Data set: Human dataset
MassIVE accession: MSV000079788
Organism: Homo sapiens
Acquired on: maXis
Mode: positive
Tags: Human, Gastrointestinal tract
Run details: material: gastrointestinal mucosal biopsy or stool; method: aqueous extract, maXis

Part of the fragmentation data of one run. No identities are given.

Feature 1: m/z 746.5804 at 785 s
184.076 100
605.556 50
606.563 28
308.301 11
267.273 8
185.080 8
607.562 7
265.251 6
606.644 5
369.352 4
125.002 4
104.106 4
105.109 4
266.254 4
604.529 4
107.091 4
203.113 4
266.157 4
110.103 4
606.346 4
191.145 3
204.086 3

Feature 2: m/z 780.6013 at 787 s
184.077 100
389.312 51
390.314 14
392.299 14
146.984 12
133.104 12
125.002 9
641.607 9
358.317 8
721.480 8
218.169 7
131.087 7
577.530 7
183.911 7
95.086 7
322.353 7
361.282 7
135.122 6
288.057 6
171.124 6
639.580 6
723.503 6

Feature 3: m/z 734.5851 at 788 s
184.077 100
732.577 11
734.585 10
340.300 7
591.585 6
655.345 5
567.248 5
507.335 5
265.261 5
158.965 4
341.296 4
195.010 4
731.576 4
125.001 4
494.346 4
213.047 4
307.297 4
166.068 4
373.232 4
101.068 4
185.013 4
335.136 4

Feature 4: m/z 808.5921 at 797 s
184.075 100
808.590 22
625.525 16
627.533 13
626.529 12
146.984 12
749.515 12
603.546 11
465.238 9
750.525 7
208.002 7
267.267 6
605.666 6
605.544 6
185.994 5
184.102 5
750.631 5
90.027 5
123.114 5
311.234 5
356.279 5
622.398 5

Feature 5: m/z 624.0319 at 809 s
622.030 100
540.007 12
477.989 6
558.016 6
393.970 5
475.993 4
413.977 3
455.987 3
624.032 3
415.973 2
331.954 2
457.979 2
541.007 2
351.962 2
373.963 1
289.944 1
395.966 1
291.938 1
559.016 1
309.952 1

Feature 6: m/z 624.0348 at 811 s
622.030 100
540.006 15
477.990 8
558.016 6
475.992 6
393.970 5
413.977 3
541.005 3
415.972 3
455.988 3
331.953 2
351.960 2
624.034 2
457.983 2
289.943 2
291.940 1
204.973 1
371.967 1
354.937 1
391.975 1
329.956 1
311.947 1

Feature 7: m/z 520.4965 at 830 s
264.261 100
265.269 32
252.266 24
282.276 14
283.277 10
405.380 9
182.225 8
159.967 8
313.011 8
247.174 7
203.169 7
282.311 7
284.271 7
317.072 7
181.943 7
150.128 6
266.264 6
455.405 6
151.979 6
136.063 6
294.275 6
520.492 6

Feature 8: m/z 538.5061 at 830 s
264.263 100
265.266 24
282.273 17
252.262 15
283.275 4
253.264 4
520.499 3
256.255 2
266.266 2
536.307 2
490.486 2
247.237 2
236.232 2
522.507 2
109.099 1
121.097 1
96.078 1
137.036 1
491.494 1

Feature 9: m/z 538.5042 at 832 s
264.262 100
265.265 28
252.263 15
282.273 14
520.494 5
535.302 5
343.217 4
283.271 3
267.166 3
266.266 3
250.997 3
538.511 2
185.941 2
154.118 2
176.063 2
218.001 2
247.020 2
521.491 2
172.108 2
179.173 2
256.259 2
259.944 2

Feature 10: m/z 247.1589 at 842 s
124.083 100
149.088 19
106.067 15
108.906 13
57.928 12
165.108 10
148.083 10
190.118 9
206.087 9
125.085 9
207.116 9
126.087 9
166.116 9
107.056 8
173.076 7
164.114 7
191.112 7
245.105 7
231.135 6
189.095 5

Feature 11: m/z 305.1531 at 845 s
305.150 100
149.129 18
206.858 11
160.111 11
212.230 11
248.163 10
118.969 9
119.081 9
175.888 9
191.097 8
244.097 7
206.124 7
232.890 7
217.155 6
184.886 6
98.972 6
202.168 6
235.177 6

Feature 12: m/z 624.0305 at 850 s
622.028 100
540.004 15
477.986 8
558.015 7
455.987 6
393.970 5
475.994 4
415.973 3
624.031 3
541.007 3
331.951 3
413.975 3
478.990 2
457.981 2
287.943 2
291.941 2
373.960 2
309.950 2
204.971 2
292.919 2
289.941 2
290.927 2

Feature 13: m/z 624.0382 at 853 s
622.034 100
540.010 12
477.992 5
455.990 4
558.020 4
413.978 3
393.972 3
624.038 3
415.978 3
475.996 3
457.989 2
331.957 2
541.007 2
351.962 2
289.940 2
353.957 2
186.968 1
125.990 1
311.952 1
373.969 1
291.940 1
478.986 1

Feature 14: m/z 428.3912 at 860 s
428.389 100
158.966 13
233.075 11
404.363 7
328.209 6
149.103 6
385.190 6
255.166 6
373.248 6
303.122 6
130.055 6
218.930 6
172.855 5
299.244 5
261.068 5
262.912 5
293.134 5
282.155 5
382.740 5
273.146 5
315.191 5
184.885 5

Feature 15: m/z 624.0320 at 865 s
622.029 100
540.005 17
558.016 7
477.991 7
455.990 6
624.028 6
475.996 4
393.969 4
331.950 3
351.961 3
415.969 3
413.975 3
353.959 2
456.982 2
352.938 2
289.944 2
158.963 2
268.987 2
329.961 2
411.980 2
457.979 2
332.939 2

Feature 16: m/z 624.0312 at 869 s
622.025 100
540.004 20
477.987 8
558.013 6
393.969 5
622.110 4
541.006 4
455.983 3
475.995 3
289.941 3
413.976 3
353.959 3
415.970 3
457.987 3
247.933 2
290.926 2
248.917 2
245.934 2
329.959 2
287.946 2
331.954 2
268.984 2

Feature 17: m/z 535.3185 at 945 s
535.320 100
232.068 18
179.072 15
152.006 15
301.208 15
137.131 14
351.227 14
469.232 14
161.014 13
184.891 13
507.476 13
532.403 13
263.053 13
425.134 13
446.273 13
383.796 13
533.357 13
147.011 12
533.050 12
158.960 12
371.233 12
423.129 12

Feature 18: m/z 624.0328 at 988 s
622.029 100
540.005 15
477.989 5
558.014 4
393.969 4
455.988 4
475.995 4
624.031 2
351.959 2
415.971 2
413.977 2
541.007 2
331.953 2
289.941 1
125.990 1
269.936 1

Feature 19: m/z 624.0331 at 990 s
622.029 100
540.005 12
477.988 5
558.014 4
475.992 3
393.970 3
624.032 2
455.988 2
541.006 2
415.972 2
413.975 2
331.952 2
351.959 1
457.983 1
289.942 1

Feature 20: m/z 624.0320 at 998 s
622.029 100
540.004 11
477.988 5
558.015 4
475.991 3
455.986 3
393.968 3
624.032 2
413.975 2
415.971 2
541.008 1
331.952 1
351.960 1
289.942 1
287.946 1

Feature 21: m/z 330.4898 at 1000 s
208.881 100
190.873 67
200.867 51
226.892 49
172.862 40
246.863 36
264.877 35
202.872 32
156.866 23
236.876 22
218.870 21
201.867 20
176.062 17
180.887 17
219.873 17
214.874 16
247.865 16
282.883 16
226.922 15
220.882 15
94.926 15
127.956 15

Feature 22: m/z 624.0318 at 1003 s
622.029 100
540.004 11
477.987 4
558.014 3
475.991 3
393.968 3
455.986 2
624.031 2
415.972 2
413.975 2
331.953 2
541.006 2
351.958 1
289.942 1
457.981 1

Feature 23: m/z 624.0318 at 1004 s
622.029 100
540.005 12
477.988 5
558.015 4
393.969 3
475.992 3
455.985 3
624.032 3
413.975 2
415.971 2
331.953 2
351.960 2
541.007 1
289.941 1

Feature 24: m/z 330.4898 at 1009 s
172.861 100
190.871 95
208.881 80
226.892 74
246.861 57
218.865 41
202.870 38
282.883 36
264.872 33
156.868 27
236.877 26
201.864 25
220.885 24
179.879 20
173.864 19
200.868 18
235.872 18
191.872 16
174.897 16
237.879 16
171.094 15
171.867 14
